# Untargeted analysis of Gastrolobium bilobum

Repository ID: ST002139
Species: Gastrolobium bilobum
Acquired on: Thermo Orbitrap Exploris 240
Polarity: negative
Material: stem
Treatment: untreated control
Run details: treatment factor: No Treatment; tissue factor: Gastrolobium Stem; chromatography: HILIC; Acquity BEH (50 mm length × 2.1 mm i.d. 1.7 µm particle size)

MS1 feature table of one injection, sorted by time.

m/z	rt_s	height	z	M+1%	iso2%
189.9315	76	1.9e5	-	-	-
353.8489	76	6.4e4	-	-	-
299.9191	76	5.8e4	-	-	-
359.1116	76	5.1e4	-	-	-
456.1725	76	4.5e4	-	-	-
386.1306	76	4.2e5	1	16	-
192.9286	76	1.5e5	-	-	-
188.9331	76	1.4e5	-	-	-
338.8592	76	7.9e4	-	-	-
182.9781	76	4.6e4	-	-	-
68.0016	76	1.4e5	-	-	-
307.8559	76	5.9e4	-	-	-
331.9326	77	5.4e4	-	-	-
161.8845	77	5.4e4	-	-	-
159.8939	77	4.9e4	-	-	-
68.9957	77	1.2e5	-	-	-
184.9844	77	5.5e4	-	-	-
369.1401	77	9.3e4	-	-	-
159.8868	77	8.0e4	-	-	-
188.9493	77	7.7e4	-	-	-
492.1359	77	1.1e5	-	-	-
163.0036	77	5.1e4	-	-	-
68.9958	77	1.4e5	-	-	-
227.0537	77	7.1e4	-	-	-
475.1458	77	6.1e4	-	-	-
380.0834	77	5.1e4	-	-	-
336.0938	78	1.2e5	-	-	-
188.8877	78	5.6e4	-	-	-
388.8416	78	5.4e4	-	-	-
410.0517	78	2.5e5	-	-	-
427.1820	78	3.6e5	1	19	-
447.1508	78	2.5e5	1	23	-
417.1534	78	1.4e5	-	-	-
345.9865	78	5.9e4	-	-	-
419.1507	78	5.6e4	-	-	-
79.0176	78	7.4e4	-	-	-
495.1695	78	6.9e4	-	-	-
444.1724	78	5.7e5	1	20	-
350.0730	78	3.8e5	1	11	-
465.1442	78	8.4e4	-	-	-
499.2031	78	6.0e4	-	-	-
386.9900	78	5.2e4	-	-	-
185.0067	78	6.9e4	-	-	-
505.2296	78	5.5e4	-	-	-
199.9418	78	5.1e4	-	-	-
227.0037	78	4.6e4	-	-	-
478.1566	79	5.1e5	1	23	-
450.1980	79	1.9e5	1	24	-
233.9359	79	1.5e5	-	-	-
423.1794	79	4.6e4	-	-	-
461.1666	79	3.3e5	1	27	-
301.0154	79	2.3e5	-	-	-
433.2082	79	1.7e5	1	34	-
242.8919	79	1.5e5	-	-	-
73.0295	79	1.4e5	-	-	-
451.1375	79	1.1e5	-	-	-
208.9123	79	1.1e5	-	-	-
240.8709	79	5.2e4	-	-	-
388.8904	79	4.6e4	-	-	-
59.0138	79	2.3e5	-	-	-
288.9653	79	1.0e5	-	-	-
533.1874	79	1.0e5	-	-	-
214.9177	79	7.7e4	-	-	-
201.9969	79	7.5e4	-	-	-
519.1715	79	5.6e4	-	-	-
206.9153	79	3.3e5	-	-	-
362.8748	79	1.4e5	-	-	-
68.9957	79	1.1e5	-	-	-
269.9110	79	1.1e5	-	-	-
257.0281	79	8.3e4	-	-	-
218.9443	79	6.4e4	-	-	-
216.9441	79	4.7e5	-	-	-
257.9474	79	8.1e4	-	-	-
274.9496	79	5.9e4	-	-	-
197.8080	79	5.0e4	-	-	-
295.0307	79	2.6e5	1	14	-
255.8222	79	2.6e5	-	-	-
189.0041	79	1.7e5	-	-	-
261.8925	79	1.6e5	-	-	-
263.8895	79	1.3e5	-	-	-
297.8691	79	9.1e4	-	-	-
284.9316	79	9.0e4	-	-	-
244.8891	79	8.1e4	-	-	-
231.0122	79	7.6e4	-	-	-
241.8844	79	7.2e4	-	-	-
199.8500	79	7.1e4	-	-	-
317.8302	79	6.9e4	-	-	-
185.9262	79	6.6e4	-	-	-
296.9303	79	5.6e4	-	-	-
257.8192	79	3.0e5	-	-	-
59.0138	79	2.2e5	-	-	-
192.8996	79	1.4e5	-	-	-
259.8162	79	9.7e4	-	-	-
190.8586	79	9.4e4	-	-	-
293.0127	79	8.8e4	-	-	-
315.8334	79	7.4e4	-	-	-
297.0464	79	5.9e4	-	-	-
145.9418	79	4.7e4	-	-	-
242.0154	80	1.5e5	-	-	-
299.8662	80	8.0e4	-	-	-
